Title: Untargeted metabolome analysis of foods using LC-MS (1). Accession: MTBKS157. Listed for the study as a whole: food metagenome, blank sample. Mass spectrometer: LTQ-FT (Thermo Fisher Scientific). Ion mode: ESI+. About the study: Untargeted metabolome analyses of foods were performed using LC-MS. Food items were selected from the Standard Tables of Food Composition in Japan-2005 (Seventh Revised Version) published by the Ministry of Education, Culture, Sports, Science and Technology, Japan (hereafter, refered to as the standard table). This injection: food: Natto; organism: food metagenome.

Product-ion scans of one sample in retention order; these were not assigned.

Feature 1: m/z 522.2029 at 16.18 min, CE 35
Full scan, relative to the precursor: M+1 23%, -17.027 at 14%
504.982/1.00 487.041/1.00 504.353/0.36
324.845/0.33 486.346/0.27 342.978/0.19
503.188/0.09 485.167/0.06 440.275/0.04
513.862/0.04 288.099/0.03 372.807/0.03
469.002/0.03 279.082/0.03 512.195/0.03
380.317/0.02 437.476/0.02 512.843/0.02
451.065/0.02 483.054/0.02 380.957/0.02
289.089/0.02

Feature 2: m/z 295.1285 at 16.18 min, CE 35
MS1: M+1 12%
277.078/1.00 148.040/1.00 120.010/0.95
249.183/0.28 260.171/0.16 130.068/0.10
285.815/0.08 278.025/0.03 102.050/0.02
248.131/0.02

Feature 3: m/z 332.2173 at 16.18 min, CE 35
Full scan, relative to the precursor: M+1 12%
213.035/1.00 314.217/0.72 243.095/0.50
185.003/0.11 322.729/0.03 219.086/0.03
215.069/0.02

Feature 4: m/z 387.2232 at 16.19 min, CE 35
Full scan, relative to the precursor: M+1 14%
203.128/1.00 369.202/0.20 254.201/0.18
271.985/0.15 187.023/0.07 270.047/0.05
215.127/0.04 211.185/0.03 288.352/0.03
185.064/0.02

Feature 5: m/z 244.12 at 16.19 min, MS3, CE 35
146.952/1.00 227.068/0.93 226.093/0.11
130.038/0.10 198.177/0.02

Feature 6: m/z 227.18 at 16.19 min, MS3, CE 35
69.930/1.00 125.015/0.41

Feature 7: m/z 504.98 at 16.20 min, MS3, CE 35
468.482/1.00 318.218/0.97 307.931/0.93
323.015/0.42 258.211/0.41 421.037/0.41
458.262/0.28 342.877/0.28 353.403/0.18
487.299/0.16 486.299/0.14

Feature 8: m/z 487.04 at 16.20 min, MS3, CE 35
324.677/1.00 429.116/0.63 311.303/0.53
330.234/0.50 325.514/0.40 401.188/0.35
306.989/0.32 457.775/0.32 469.556/0.22
243.204/0.19 373.221/0.18 425.437/0.18
285.196/0.18 261.191/0.15 356.774/0.11
244.019/0.11 440.202/0.09 266.097/0.09
427.477/0.09

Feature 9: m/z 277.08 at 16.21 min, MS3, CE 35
119.990/1.00 260.151/0.97 249.080/0.61
259.277/0.23 147.943/0.13 214.117/0.10
130.492/0.09 268.717/0.08 264.564/0.05
235.078/0.03 166.111/0.02

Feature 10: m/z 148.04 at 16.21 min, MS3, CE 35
129.997/1.00 101.950/0.14

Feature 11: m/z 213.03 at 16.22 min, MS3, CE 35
185.086/1.00

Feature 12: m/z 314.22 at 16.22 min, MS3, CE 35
201.117/1.00 243.167/0.83 215.102/0.12
229.140/0.07 224.979/0.06 267.135/0.05
213.078/0.05 185.066/0.03 186.189/0.03
297.269/0.03

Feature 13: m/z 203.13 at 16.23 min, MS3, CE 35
69.984/1.00 185.054/0.18 116.076/0.14
69.136/0.06 112.368/0.04 156.897/0.03

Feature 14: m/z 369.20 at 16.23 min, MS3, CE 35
185.041/1.00 223.130/0.59 298.458/0.57
341.375/0.22 308.148/0.22 226.238/0.19
352.322/0.18 199.268/0.18 167.360/0.16
254.336/0.16 269.975/0.14 173.085/0.13
216.380/0.13 351.461/0.13 256.230/0.11
326.043/0.11 127.954/0.09 324.116/0.09
340.405/0.08

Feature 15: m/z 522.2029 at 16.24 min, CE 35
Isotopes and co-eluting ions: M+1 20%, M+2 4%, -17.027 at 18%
487.006/1.00 505.025/0.76 504.244/0.35
325.009/0.28 503.288/0.27 373.201/0.22
486.249/0.18 342.866/0.13 513.384/0.09
485.341/0.07 462.137/0.05 372.228/0.05
435.339/0.04 467.155/0.04 162.972/0.03
458.326/0.03 306.864/0.03 512.165/0.03
187.082/0.03 294.202/0.03 279.132/0.03
447.075/0.03 388.039/0.03 375.381/0.03
245.152/0.03 495.546/0.02 259.255/0.02
335.805/0.02

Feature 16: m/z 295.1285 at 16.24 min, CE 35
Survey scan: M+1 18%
147.930/1.00 120.005/0.92 277.083/0.86
249.163/0.18 260.179/0.13 129.898/0.10
285.950/0.04 166.088/0.03

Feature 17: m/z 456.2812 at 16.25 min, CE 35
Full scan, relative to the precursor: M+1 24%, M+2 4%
244.100/1.00 245.141/0.12

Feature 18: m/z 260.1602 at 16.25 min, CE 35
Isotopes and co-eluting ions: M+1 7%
242.141/1.00 243.060/0.78

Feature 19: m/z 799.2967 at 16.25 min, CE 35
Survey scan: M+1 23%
295.249/1.00 780.284/0.49 781.215/0.27
683.504/0.19 612.701/0.19 611.871/0.15
660.542/0.11 486.952/0.11 670.098/0.10
684.707/0.09 776.582/0.09 510.327/0.09
763.361/0.08 712.646/0.08 634.272/0.08
762.426/0.07 387.279/0.07 553.565/0.07
394.431/0.06 781.936/0.06 577.372/0.06
698.281/0.06 372.884/0.06 504.922/0.06
455.984/0.06 556.336/0.06 537.506/0.06
700.583/0.05

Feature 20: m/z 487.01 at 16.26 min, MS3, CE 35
458.302/1.00 324.991/0.55 371.920/0.28
459.410/0.25 373.318/0.23 457.232/0.21
162.856/0.18 381.169/0.15 440.426/0.11
443.429/0.08

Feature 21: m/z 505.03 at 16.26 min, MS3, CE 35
486.319/1.00 468.404/0.78 487.129/0.36
438.604/0.22 325.184/0.21 417.438/0.21
440.118/0.20 279.325/0.18 418.368/0.16
318.131/0.16 322.166/0.15 415.077/0.15
278.014/0.15 305.282/0.14 488.445/0.14
442.635/0.14 392.472/0.10 175.607/0.08
344.850/0.06 409.811/0.05 354.954/0.04
416.285/0.04 389.190/0.04 269.476/0.03
459.292/0.03

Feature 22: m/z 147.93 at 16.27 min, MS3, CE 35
129.947/1.00 101.916/0.16

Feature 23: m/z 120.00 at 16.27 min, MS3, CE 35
93.079/1.00

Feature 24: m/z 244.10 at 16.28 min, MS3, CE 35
147.048/1.00 227.084/0.89 130.059/0.13
226.181/0.11 198.100/0.02 199.150/0.02

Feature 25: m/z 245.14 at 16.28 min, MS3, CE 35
228.155/1.00 148.028/0.75 147.050/0.31
130.120/0.10 227.180/0.08 117.236/0.05
210.173/0.04 100.906/0.03 131.155/0.03
199.190/0.02

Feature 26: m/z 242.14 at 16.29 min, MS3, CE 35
196.061/1.00 128.939/0.09 224.053/0.05
82.979/0.04

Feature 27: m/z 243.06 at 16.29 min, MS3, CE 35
197.068/1.00 225.030/0.61 196.104/0.27
132.047/0.02

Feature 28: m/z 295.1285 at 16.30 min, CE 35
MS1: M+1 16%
148.007/1.00 277.222/0.96 119.960/0.77
249.174/0.21 260.033/0.14 129.924/0.11
278.226/0.03 248.103/0.02

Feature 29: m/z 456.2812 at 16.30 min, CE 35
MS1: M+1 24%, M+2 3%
244.112/1.00 245.138/0.25 147.041/0.02

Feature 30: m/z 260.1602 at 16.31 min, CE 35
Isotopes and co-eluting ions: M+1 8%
242.168/1.00 243.187/0.73 250.975/0.03

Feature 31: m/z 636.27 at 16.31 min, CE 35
325.051/1.00 486.789/0.71 618.340/0.32
244.191/0.27 617.447/0.26 324.270/0.26
517.313/0.11 359.283/0.11 245.222/0.10
504.545/0.10 627.140/0.09 392.240/0.08
343.016/0.08 481.335/0.07 358.222/0.07
619.352/0.06 342.374/0.06 498.168/0.06
600.136/0.06 391.270/0.06 516.267/0.05
533.268/0.05 304.307/0.05 521.517/0.05
360.258/0.04 271.175/0.04 288.711/0.04
576.444/0.04

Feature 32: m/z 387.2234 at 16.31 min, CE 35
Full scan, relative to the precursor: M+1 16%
203.077/1.00 253.975/0.12 369.279/0.10
187.118/0.10 272.087/0.10 215.216/0.04
292.960/0.03 356.248/0.02 270.209/0.02

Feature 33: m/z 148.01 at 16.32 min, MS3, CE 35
129.982/1.00 101.961/0.22 84.017/0.02

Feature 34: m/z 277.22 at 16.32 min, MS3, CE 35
249.087/1.00 260.093/0.98 120.036/0.97
148.035/0.17 259.202/0.07 166.079/0.06
231.222/0.05 130.991/0.04 131.996/0.03
186.225/0.03 103.132/0.02

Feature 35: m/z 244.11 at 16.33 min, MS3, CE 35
147.068/1.00 227.087/0.86 129.950/0.12
226.251/0.09 198.200/0.03

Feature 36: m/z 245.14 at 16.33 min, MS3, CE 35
228.063/1.00 146.967/0.54 148.051/0.40
227.105/0.16 130.077/0.12 130.983/0.07
199.119/0.03 129.037/0.02

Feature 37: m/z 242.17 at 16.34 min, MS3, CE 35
196.148/1.00 129.014/0.07 82.883/0.04
224.046/0.03

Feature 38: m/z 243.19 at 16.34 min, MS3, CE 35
197.039/1.00 225.050/0.67 131.995/0.03

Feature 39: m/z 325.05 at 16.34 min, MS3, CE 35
163.054/1.00 271.310/0.23 199.212/0.19

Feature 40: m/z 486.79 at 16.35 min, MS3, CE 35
228.141/1.00 445.287/0.36 378.560/0.28
290.916/0.24

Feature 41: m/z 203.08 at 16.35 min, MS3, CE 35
69.807/1.00 185.032/0.71 116.081/0.20
186.196/0.08 174.142/0.07

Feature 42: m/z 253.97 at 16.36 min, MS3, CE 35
183.031/1.00 209.099/0.61 235.943/0.16
118.745/0.06 225.921/0.03

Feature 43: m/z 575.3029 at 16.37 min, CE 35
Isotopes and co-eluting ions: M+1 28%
557.365/1.00 443.229/0.85 558.338/0.46
349.105/0.36 444.218/0.20 331.145/0.20
425.224/0.09 559.412/0.08 217.141/0.07
342.213/0.07 313.076/0.06 350.212/0.06
234.160/0.06 330.123/0.05 332.276/0.05
540.283/0.05 227.095/0.04 539.337/0.04
415.210/0.04 541.347/0.03 343.134/0.03
314.152/0.02 462.351/0.02 312.120/0.02

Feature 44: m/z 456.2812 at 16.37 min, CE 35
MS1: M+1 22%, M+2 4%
244.148/1.00 245.143/0.22

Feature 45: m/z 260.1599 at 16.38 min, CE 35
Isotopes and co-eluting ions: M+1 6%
242.164/1.00 243.111/0.79

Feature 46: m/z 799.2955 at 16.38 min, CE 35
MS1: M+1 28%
295.256/1.00 612.383/0.25 690.779/0.17
754.557/0.16 683.863/0.14 780.571/0.12
781.379/0.10 765.450/0.09 325.026/0.08
736.366/0.08 466.297/0.07 666.443/0.07
592.099/0.07 586.427/0.06 664.324/0.06
595.887/0.06 640.458/0.05 485.470/0.05
483.326/0.05 701.588/0.05 499.355/0.05
744.442/0.05 719.146/0.05 763.623/0.05
372.400/0.05 453.237/0.04 484.557/0.04
433.184/0.04

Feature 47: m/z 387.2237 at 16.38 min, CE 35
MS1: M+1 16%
203.063/1.00 254.035/0.34 369.336/0.33
272.037/0.23 187.079/0.16 370.228/0.04
352.142/0.03 270.217/0.03 215.120/0.03
364.397/0.03 365.216/0.02 351.089/0.02

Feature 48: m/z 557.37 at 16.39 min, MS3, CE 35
331.125/1.00 540.286/0.21 539.274/0.14
444.401/0.12 314.356/0.06 425.206/0.05
227.112/0.05 443.376/0.05 313.297/0.04
226.313/0.04 244.126/0.03 342.366/0.03
216.165/0.03 496.204/0.02

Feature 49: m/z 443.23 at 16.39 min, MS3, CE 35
217.097/1.00 227.117/0.26 425.216/0.24
330.003/0.19 199.117/0.18 342.267/0.18
415.205/0.09 312.249/0.05 399.240/0.05
267.269/0.04 171.133/0.03 398.139/0.02
397.107/0.02 330.628/0.02

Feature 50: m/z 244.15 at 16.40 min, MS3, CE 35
147.007/1.00 227.086/1.00 129.997/0.13
226.048/0.08 128.952/0.02

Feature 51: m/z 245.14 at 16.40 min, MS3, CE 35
228.207/1.00 147.987/0.68 147.031/0.34
227.206/0.16 129.966/0.08 101.022/0.05
